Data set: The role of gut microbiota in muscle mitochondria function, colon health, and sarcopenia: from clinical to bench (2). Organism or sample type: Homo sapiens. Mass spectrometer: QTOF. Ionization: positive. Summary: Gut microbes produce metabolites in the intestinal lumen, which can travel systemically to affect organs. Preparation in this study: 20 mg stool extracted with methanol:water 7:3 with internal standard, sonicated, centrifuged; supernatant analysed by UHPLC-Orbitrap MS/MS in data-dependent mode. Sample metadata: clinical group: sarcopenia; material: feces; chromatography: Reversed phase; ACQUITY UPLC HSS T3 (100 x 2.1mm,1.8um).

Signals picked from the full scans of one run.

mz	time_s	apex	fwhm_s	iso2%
138.055	160	5.0e2	4	-
183.111	160	4.4e2	6	-
356.217	160	3.7e2	3	-
156.978	160	3.2e2	10	-
111.985	160	2.5e2	6	-
322.212	161	1.5e3	4	-
252.159	161	1.1e3	3	-
319.150	161	1.1e3	3	-
313.187	161	8.8e2	4	-
210.113	161	7.9e2	5	-
318.118	161	5.8e2	7	-
130.065	161	5.7e2	5	-
191.117	161	5.5e2	3	-
296.198	161	4.2e2	5	-
94.041	161	3.1e2	3	-
153.980	161	3.0e2	5	-
166.086	161	2.9e2	2	-
325.176	161	1.4e3	5	-
228.123	161	9.7e2	2	-
170.057	161	6.4e2	2	-
195.064	161	5.6e2	4	-
400.207	161	3.8e2	3	-
383.094	161	3.6e2	2	-
153.054	162	4.8e2	10	-
351.155	162	4.7e2	4	-
247.109	162	3.6e2	4	-
373.280	162	2.9e2	4	-
197.127	162	1.0e3	4	-
222.171	162	7.8e2	3	-
339.191	162	4.5e2	3	-
485.161	162	3.4e2	3	-
265.114	162	3.2e2	3	-
126.022	162	2.8e2	9	-
159.150	163	1.2e3	3	-
309.180	163	1.1e3	4	-
128.107	163	7.7e2	2	-
142.123	163	5.5e2	2	-
305.111	163	3.7e2	2	-
130.087	163	3.6e2	19	-
439.119	163	2.8e2	3	-
359.228	163	8.3e2	3	-
283.116	163	8.1e2	4	-
335.097	163	7.7e2	2	-
369.115	163	4.1e2	2	-
311.108	163	3.5e2	4	-
548.196	163	2.8e2	3	-
169.078	164	1.4e3	4	-
251.089	164	7.7e2	15	-
355.100	164	6.3e2	3	-
483.147	164	4.8e2	4	-
370.196	164	3.8e2	3	-
327.201	164	3.5e2	2	-
345.213	164	2.8e2	5	-
179.070	164	1.1e3	3	-
151.075	164	8.0e2	16	-
237.073	164	6.9e2	7	-
328.187	164	6.0e2	7	-
325.126	164	3.7e2	6	-
275.174	164	3.3e2	2	-
260.103	165	7.0e2	3	-
197.080	165	4.8e2	17	-
300.096	165	4.8e2	2	-
145.007	165	3.3e2	11	-
297.095	165	9.6e2	4	-
188.073	165	7.1e2	4	-
339.180	165	4.4e2	2	-
288.191	165	4.4e2	3	-
237.111	165	4.2e2	28	-
180.102	165	4.0e2	2	-
155.107	165	3.8e2	14	-
180.067	165	3.2e2	3	-
298.175	165	3.1e2	3	-
210.113	166	1.5e3	3	-
152.034	166	8.3e2	3	-
137.060	166	8.0e2	6	-
337.089	166	6.3e2	3	-
265.154	166	5.1e2	4	-
184.097	166	4.7e2	2	-
293.149	166	3.6e2	10	-
382.243	166	3.5e2	2	-
295.201	166	1.0e3	5	-
174.113	166	9.7e2	8	-
268.118	166	8.0e2	3	-
120.080	166	8.0e2	4	-
216.123	166	7.3e2	2	-
113.060	166	5.0e2	36	-
351.176	166	5.0e2	5	-
480.170	166	4.3e2	6	-
97.065	166	4.3e2	37	-
86.061	166	4.1e2	10	-
301.176	166	3.5e2	3	-
291.133	166	3.5e2	5	-
123.081	166	3.5e2	12	-
239.089	166	3.1e2	15	-
310.176	166	3.1e2	3	-
281.147	167	1.3e3	3	-
165.054	167	1.0e3	3	-
183.065	167	5.7e2	5	-
141.091	167	5.6e2	14	-
405.249	167	4.2e2	2	-
238.105	167	4.2e2	2	-
393.115	167	4.0e2	9	-
123.044	167	3.7e2	2	-
253.105	167	8.7e2	23	-
221.012	167	7.5e2	3	-
156.139	167	6.8e2	3	-
302.232	167	6.5e2	5	-
487.141	167	5.7e2	5	-
367.149	167	5.3e2	3	-
301.119	167	4.6e2	3	-
367.100	167	4.3e2	3	-
255.126	167	4.3e2	3	-
236.092	167	4.0e2	2	-
85.029	167	3.7e2	34	-
328.223	167	3.6e2	16	-
261.126	167	3.6e2	4	-
156.102	168	1.4e3	11	-
213.113	168	9.8e2	7	-
211.096	168	8.8e2	7	-
173.165	168	5.9e2	4	-
277.987	168	4.5e2	3	-
485.160	168	4.3e2	3	-
423.126	168	4.2e2	3	-
69.994	168	3.8e2	15	-
70.065	168	3.4e2	3	-
327.106	168	3.3e2	2	-
298.096	168	1.4e3	3	-
199.181	168	6.8e2	3	-
387.126	168	5.7e2	5	-
144.081	168	5.2e2	4	-
345.213	168	4.9e2	3	-
332.217	168	4.3e2	4	-
349.089	168	4.3e2	2	-
529.152	168	3.0e2	6	-
196.060	169	1.7e3	3	-
483.146	169	1.3e3	3	-
318.203	169	8.3e2	3	-
195.101	169	6.9e2	26	-
136.062	169	5.3e2	3	-
625.311	169	5.1e2	3	-
293.222	169	4.9e2	2	-
183.098	169	4.0e2	3	-
627.188	169	3.3e2	6	-
163.076	169	3.5e2	4	-
83.050	169	2.9e2	6	-
229.097	170	1.5e3	4	-
214.108	170	1.2e3	3	-
182.081	170	6.7e2	3	-
339.191	170	6.5e2	4	-
332.197	170	4.9e2	5	-
248.185	170	4.7e2	3	-
351.227	170	4.6e2	4	-
253.153	170	4.0e2	4	-
102.128	170	3.9e2	2	-
281.099	170	2.8e2	4	-
233.127	170	7.2e2	3	-
114.127	170	6.2e2	2	-
246.169	170	5.5e2	3	-
228.124	170	4.2e2	2	-
107.050	170	3.9e2	8	-
130.159	171	1.5e3	4	-
241.155	171	1.1e3	4	-
295.115	171	9.4e2	3	-
247.108	171	7.8e2	5	-
227.082	171	4.9e2	3	-
299.234	171	3.9e2	2	-
153.054	171	3.2e2	5	-
267.169	171	2.9e2	4	-
201.103	171	2.9e2	2	-
363.162	171	1.3e3	3	-
358.207	171	1.1e3	3	-
302.207	171	1.0e3	3	-
153.091	171	9.1e2	38	-
239.137	171	5.2e2	7	-
324.190	171	4.9e2	9	-
288.190	171	4.5e2	5	-
72.081	171	3.5e2	13	-
647.294	171	3.1e2	2	-
383.181	172	7.3e2	3	-
445.234	172	6.8e2	3	-
279.207	172	5.3e2	2	-
360.212	172	5.3e2	4	-
276.180	172	3.8e2	3	-
247.145	172	3.2e2	2	-
272.936	172	2.8e2	8	-
179.070	172	1.2e3	3	-
204.138	172	8.5e2	4	-
91.055	172	4.8e2	34	-
70.065	172	4.3e2	15	-
252.123	172	3.8e2	2	-
409.160	172	3.6e2	3	-
93.070	172	3.4e2	17	-
104.993	172	2.4e2	5	-
482.308	173	6.2e2	3	-
197.081	173	5.5e2	5	-
283.114	173	2.3e2	4	-
308.196	173	5.4e2	4	-
210.076	173	4.6e2	2	-
199.089	173	4.3e2	4	-
351.105	173	3.1e2	6	-
133.086	173	2.7e2	2	-
282.181	174	1.4e3	3	-
116.107	174	4.3e2	2	-
325.175	174	7.8e2	4	-
144.102	174	4.9e2	2	-
409.110	174	4.8e2	18	-
278.174	174	2.9e2	2	-
217.191	175	1.6e3	3	-
323.196	175	1.2e3	4	-
267.121	175	6.7e2	8	-
291.174	175	2.9e2	3	-
104.071	175	1.7e3	3	-
169.079	175	1.2e3	6	-
303.134	175	1.1e3	4	-
272.089	175	9.8e2	2	-
202.107	175	5.9e2	2	-
216.123	175	5.4e2	2	-
251.176	175	3.9e2	3	-
144.081	176	1.4e3	3	-
171.092	176	1.2e3	3	-
217.098	176	1.0e3	3	-
337.185	176	6.5e2	4	-
172.097	176	4.8e2	3	-
295.121	176	2.7e2	5	-
326.206	176	5.6e2	3	-
259.202	176	4.9e2	2	-
299.232	176	4.7e2	3	-
337.068	176	4.3e2	6	-
186.112	176	4.0e2	2	-
243.120	177	5.3e2	3	-
191.155	177	5.0e2	9	-
366.170	177	4.1e2	2	-
267.132	177	1.2e3	2	-
231.170	177	1.0e3	3	-
225.111	177	6.6e2	14	-
166.087	177	4.8e2	3	-
421.149	177	3.3e2	3	-
91.015	177	2.9e2	4	-
287.233	178	9.4e2	3	-
483.146	178	5.1e2	2	-
185.116	178	4.6e2	3	-
184.097	178	3.8e2	5	-
145.008	178	3.3e2	6	-
214.155	178	7.7e2	4	-
207.101	178	6.4e2	9	-
83.050	178	2.6e2	4	-
271.238	179	1.7e3	3	-
318.154	179	1.1e3	2	-
225.073	179	6.7e2	2	-
139.075	179	5.1e2	5	-
167.070	179	4.0e2	2	-
317.112	179	3.5e2	3	-
297.191	179	7.9e2	3	-
295.162	179	2.4e2	4	-
395.131	180	1.3e3	4	-
316.139	180	1.3e3	7	-
207.065	180	1.0e3	5	-
390.175	180	1.0e3	5	-
138.067	180	9.5e2	2	-
148.076	180	8.4e2	3	-
281.101	180	7.4e2	6	-
325.186	180	7.1e2	3	-
191.069	180	3.5e2	2	-
293.100	180	3.4e2	4	-
411.105	180	3.1e2	2	-
313.163	180	3.1e2	2	-
113.963	180	3.0e2	8	-
85.065	180	3.0e2	5	-
340.212	180	8.7e2	3	-
326.171	180	6.3e2	3	-
291.131	180	5.6e2	3	-
183.102	180	5.3e2	11	-
302.232	180	4.6e2	7	-
116.070	180	3.5e2	5	-
126.091	181	1.1e3	2	-
522.198	181	7.7e2	3	-
548.196	181	7.5e2	3	-
397.147	181	7.3e2	2	-
392.191	181	5.5e2	2	-
455.249	181	5.1e2	2	-
569.125	181	4.6e2	4	-
389.170	181	4.1e2	3	-
342.238	181	3.7e2	8	-
295.125	181	3.6e2	3	-
235.095	181	3.2e2	15	-
455.286	181	3.0e2	2	-
164.071	181	1.2e3	3	-
207.108	181	1.1e3	2	-
224.092	181	7.3e2	3	-
95.085	181	7.2e2	9	-
512.317	181	7.0e2	5	-
230.084	181	3.7e2	2	-
120.080	181	3.3e2	4	-
264.160	181	3.0e2	3	-
263.139	182	1.2e3	9	-
246.074	182	6.7e2	3	-
113.097	182	6.2e2	3	-
191.107	182	4.4e2	12	-
483.146	182	2.7e2	5	-
223.044	182	1.2e3	3	-
275.100	182	1.0e3	2	-
309.180	182	6.6e2	3	-
283.065	182	5.5e2	3	-
217.155	182	4.9e2	7	-
299.196	182	4.8e2	2	-
264.071	182	4.1e2	2	-
309.131	183	5.8e2	16	-
301.212	183	4.4e2	2	-
331.164	183	3.1e2	2	-
402.233	183	7.6e2	3	-
407.188	183	6.9e2	2	-
513.233	183	6.0e2	3	-
282.180	183	3.4e2	5	-
125.026	183	2.4e2	2	-
224.176	184	1.2e3	4	-
199.028	184	1.0e3	3	-
56.966	184	2.4e2	4	-
267.121	184	1.0e3	18	-
168.081	184	1.0e3	4	-
236.165	184	7.7e2	3	-
215.084	184	7.3e2	16	-
363.106	184	5.5e2	2	-
130.065	184	5.5e2	9	-
188.070	184	5.0e2	2	-
329.081	184	4.8e2	2	-
186.092	184	4.3e2	2	-
156.080	184	3.9e2	2	-
107.086	184	3.4e2	5	-
371.197	184	3.2e2	3	-
144.081	185	8.3e2	4	-
143.073	185	5.5e2	3	-
291.122	185	3.4e2	2	-
194.154	185	1.3e3	4	-
127.006	185	7.2e2	3	-
296.186	185	6.2e2	5	-
303.228	185	5.8e2	3	-
149.060	185	4.7e2	5	-
187.179	185	3.5e2	4	-
120.080	185	2.7e2	3	-
167.071	185	2.5e2	4	-
197.081	185	2.4e2	5	-
318.154	186	7.4e2	2	-
193.085	186	6.6e2	17	-
260.185	186	5.5e2	3	-
312.144	186	5.4e2	3	-
251.127	186	4.9e2	16	-
279.170	186	8.5e2	3	-
397.146	186	8.3e2	3	-
392.191	186	6.2e2	2	-
283.115	186	4.7e2	18	-
351.105	186	3.7e2	2	-
171.101	186	3.6e2	11	-
181.085	186	2.7e2	3	-
99.044	187	7.5e2	13	-
311.147	187	5.5e2	24	-
135.081	187	3.7e2	11	-
301.118	187	1.3e3	3	-
283.058	187	5.2e2	2	-
79.055	187	4.4e2	36	-
307.202	187	4.0e2	2	-
373.236	187	3.4e2	2	-
107.049	188	1.2e3	3	-
207.101	188	9.5e2	15	-
555.166	188	9.4e2	9	-
223.094	188	6.1e2	24	-
77.039	188	4.2e2	5	-
273.124	188	3.4e2	3	-
485.160	188	3.1e2	2	-
387.155	188	1.6e3	2	-
167.106	188	1.1e3	21	-
265.105	188	8.8e2	23	-
330.238	188	6.5e2	4	-
235.110	188	6.2e2	3	-
353.120	188	4.8e2	2	-
365.173	188	4.8e2	2	-
569.125	188	4.7e2	4	-
395.253	188	3.7e2	2	-
137.060	188	3.3e2	4	-
313.160	188	2.3e2	7	-
348.119	189	1.2e3	3	-
210.111	189	1.0e3	4	-
188.128	189	9.0e2	3	-
168.066	189	1.2e3	3	-
405.286	189	6.1e2	4	-
399.126	189	5.6e2	2	-
356.185	189	5.0e2	2	-
249.111	189	5.0e2	18	-
93.070	189	4.4e2	16	-
252.159	189	4.0e2	2	-
336.159	189	3.6e2	2	-
235.095	189	3.4e2	6	-
85.065	189	3.2e2	8	-
377.145	190	1.6e3	3	-
163.075	190	7.7e2	10	-
244.096	190	7.3e2	2	-
483.147	190	6.4e2	4	-
337.089	190	5.3e2	3	-
575.351	190	4.8e2	2	-
283.145	190	4.6e2	4	-
131.930	190	4.4e2	3	-
